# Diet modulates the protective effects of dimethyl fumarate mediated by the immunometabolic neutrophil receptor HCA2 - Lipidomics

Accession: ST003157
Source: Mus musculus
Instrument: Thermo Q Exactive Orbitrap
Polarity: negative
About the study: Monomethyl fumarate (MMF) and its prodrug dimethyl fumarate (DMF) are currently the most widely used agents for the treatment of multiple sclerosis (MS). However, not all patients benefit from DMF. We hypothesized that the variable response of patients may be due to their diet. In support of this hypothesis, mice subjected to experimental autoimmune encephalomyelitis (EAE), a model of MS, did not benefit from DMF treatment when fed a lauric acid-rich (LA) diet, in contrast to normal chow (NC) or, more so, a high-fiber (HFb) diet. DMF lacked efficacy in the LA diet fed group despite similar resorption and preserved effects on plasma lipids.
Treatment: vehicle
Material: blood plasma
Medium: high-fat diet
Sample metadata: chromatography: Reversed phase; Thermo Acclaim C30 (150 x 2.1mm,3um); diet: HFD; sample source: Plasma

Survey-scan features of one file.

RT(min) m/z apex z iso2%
12.17 996.521 1.6e5 1 -
12.17 772.634 1.2e5 1 -
12.17 1103.547 1.2e5 - -
12.17 1064.507 1.0e5 - -
12.17 818.635 9.3e4 - -
12.17 1199.520 6.1e4 - -
12.17 1374.495 5.2e4 - -
12.17 1334.500 4.6e4 - -
12.21 768.520 2.1e5 1 -
12.21 1170.531 1.4e5 1 -
12.21 836.545 1.3e5 1 -
12.21 520.912 9.0e4 - -
12.21 588.900 9.0e4 - -
12.21 904.496 7.9e4 - -
12.21 836.508 7.7e4 - -
12.21 730.543 7.6e4 - -
12.21 885.604 6.4e4 - -
12.21 1306.506 5.7e4 1 -
12.21 904.534 5.3e4 - -
12.21 952.587 5.3e4 - -
12.21 656.888 4.5e4 - -
12.26 912.539 5.4e5 1 -
12.26 980.527 4.2e5 1 -
12.26 1048.514 2.9e5 1 -
12.26 902.560 1.4e5 1 -
12.26 934.618 7.6e4 - -
12.26 1239.522 5.3e4 - -
12.31 834.569 7.6e5 1 -
12.31 866.631 5.6e5 1 -
12.31 738.511 3.3e5 - -
12.31 956.678 2.2e5 1 -
12.31 854.556 1.7e5 - -
12.31 970.550 8.4e4 1 -
12.31 1038.539 8.4e4 - -
12.31 990.529 5.0e4 - -
12.36 1048.573 5.6e5 1 -
12.36 814.600 5.1e5 1 -
12.36 976.590 3.5e5 1 20
12.36 726.547 2.5e5 - -
12.36 1044.577 2.2e5 1 19
12.36 1184.548 2.0e5 - -
12.36 1112.563 1.3e5 1 -
12.36 1252.535 1.1e5 - -
12.36 1158.470 1.0e5 1 -
12.36 1180.550 7.8e4 1 -
12.36 1248.540 5.7e4 - -
12.36 1106.529 5.2e4 - -
12.36 1321.525 4.8e4 - -
12.36 997.571 4.7e4 - -
12.42 954.509 7.4e5 1 13
12.42 908.602 6.1e5 1 17
12.42 780.594 6.0e5 1 13
12.42 1481.392 4.8e5 - -
12.42 1022.497 3.6e5 1 -
12.42 982.693 3.6e5 1 -
12.42 764.527 3.1e5 1 -
12.42 1515.385 2.9e5 - -
12.42 870.670 2.7e5 - -
12.42 1116.560 2.7e5 1 -
12.42 1588.169 2.5e5 1 65
12.42 1550.155 2.4e5 1 -
12.42 2318.504 2.1e5 1 97
12.42 1549.382 2.0e5 - -
12.42 824.664 2.0e5 - -
12.42 2280.495 1.9e5 1 -
12.42 1684.855 1.9e5 1 48
12.42 835.526 1.8e5 - -
12.42 1618.141 1.7e5 - -
12.42 808.506 1.6e5 1 -
12.42 1682.237 1.5e5 1 57
12.42 1522.903 1.3e5 1 -
12.42 1750.226 1.3e5 1 58
12.42 1656.149 1.2e5 1 76
12.42 1562.897 1.1e5 1 -
12.42 1818.212 1.0e5 1 -
12.42 2349.483 1.0e5 - -
12.42 862.558 9.9e4 - -
12.42 1644.229 9.8e4 1 -
12.42 1724.138 9.7e4 1 65
12.42 882.715 9.0e4 - -
12.42 1562.152 8.2e4 1 -
12.42 1789.234 8.0e4 - -
12.42 876.494 8.0e4 - -
12.42 861.599 7.8e4 - -
12.42 1712.213 7.5e4 1 -
12.42 1860.115 7.3e4 1 -
12.42 1050.676 7.2e4 - -
12.42 1678.240 7.0e4 1 -
12.42 1916.178 6.9e4 - -
12.42 1984.165 6.8e4 - -
12.42 1792.127 6.7e4 1 -
12.42 944.478 6.7e4 - -
12.42 1640.223 6.6e4 - -
12.42 1882.204 6.6e4 - -
12.42 315.042 6.2e4 - -
12.42 1777.203 5.6e4 - -
12.42 854.630 5.6e4 - -
12.42 2267.481 5.6e4 1 -
12.42 898.921 5.6e4 - -
12.42 609.342 5.5e4 - -
12.42 1848.188 5.4e4 - -
12.42 1032.618 5.4e4 - -
12.42 1747.234 5.2e4 - -
12.42 1753.846 4.8e4 - -
12.42 1006.525 4.5e4 - -
12.46 1616.866 6.4e5 1 42
12.46 780.557 2.4e5 - -
12.46 1090.484 2.1e5 1 -
12.46 870.550 2.0e5 1 -
12.46 896.641 1.6e5 - -
12.46 896.476 1.4e5 - -
12.46 872.597 1.3e5 - -
12.46 378.154 1.1e5 - -
12.46 1721.257 1.0e5 - -
12.46 2386.497 9.2e4 1 -
12.46 938.535 8.0e4 - -
12.46 676.531 7.9e4 - -
12.46 1008.574 7.8e4 - -
12.46 1887.203 7.8e4 1 -
12.46 874.595 7.6e4 - -
12.46 2293.491 7.3e4 - -
12.46 964.631 7.2e4 - -
12.46 294.180 7.1e4 - -
12.46 940.587 6.2e4 - -
12.46 903.513 5.6e4 - -
12.46 1100.606 5.1e4 - -
12.46 1226.457 5.0e4 - -
12.46 1168.588 4.7e4 - -
12.46 1954.182 4.4e4 1 -
12.53 1086.588 5.2e5 1 21
12.53 1154.577 3.2e5 1 20
12.53 1464.897 3.1e5 1 -
12.53 1222.563 1.8e5 1 24
12.53 1290.550 1.2e5 1 -
12.53 1185.552 1.0e5 - -
12.53 1253.539 7.4e4 - -
12.53 1320.524 6.6e4 - -
12.53 339.200 6.3e4 - -
12.53 1130.575 5.3e4 - -
12.53 1076.562 5.2e4 - -
12.53 1198.558 5.0e4 - -
12.53 1388.510 4.2e4 - -
12.57 702.547 3.5e5 1 -
12.57 810.605 3.2e5 1 -
12.62 965.622 3.4e5 1 -
12.62 1033.610 2.2e5 1 -
12.62 1101.598 1.5e5 - -
12.62 960.636 1.0e5 - -
12.62 1169.587 9.7e4 - -
12.66 892.646 6.9e5 1 -
12.66 897.635 5.9e5 1 -
12.66 769.625 5.3e5 1 31
12.66 714.510 3.6e5 1 -
12.66 1658.840 2.9e5 1 -
12.66 878.603 2.8e5 1 -
12.66 1373.853 2.2e5 1 -
12.66 501.433 2.0e5 - -
12.66 932.677 1.9e5 - -
12.66 1277.811 1.7e5 1 -
12.66 1496.884 1.7e5 1 -
12.66 906.625 1.6e5 - -
12.66 1536.878 1.6e5 - -
12.66 325.185 1.1e5 - -
12.66 1565.860 6.6e4 - -
12.66 2361.477 4.3e4 - -
12.71 1455.378 7.5e5 - -
12.71 610.543 7.0e5 - -
12.71 1010.556 6.2e5 1 -
12.71 1489.371 5.4e5 - -
12.71 564.537 4.9e5 - -
12.71 1078.544 3.9e5 - -
12.71 2216.461 3.2e5 1 -
12.71 1146.531 2.2e5 - -
12.71 939.605 1.8e5 - -
12.71 1455.688 1.5e5 - -
12.71 1007.596 1.2e5 - -
12.71 1214.522 1.2e5 - -
12.71 1904.162 1.2e5 - -
12.71 1917.168 7.3e4 - -
12.76 743.608 5.9e5 1 -
12.76 1438.882 3.9e5 1 -
12.76 871.620 3.7e5 1 -
12.76 756.593 2.7e5 1 -
12.76 864.611 2.7e5 1 -
12.76 820.612 2.2e5 1 -
12.76 1568.187 2.1e5 - -
12.76 779.580 1.8e5 - -
12.76 2310.461 1.8e5 1 -
12.76 2379.454 1.6e5 - -
12.76 1849.184 1.0e5 1 -
12.82 794.533 7.5e5 1 -
12.82 1662.185 5.8e5 1 51
12.82 2242.472 4.5e5 1 93
12.82 1730.173 3.8e5 1 49
12.82 740.526 3.2e5 1 -
12.82 756.557 3.1e5 1 -
12.82 1144.243 3.0e5 - -
12.82 958.693 2.7e5 1 -
12.82 1798.158 2.1e5 1 -
12.82 1144.744 2.0e5 - -
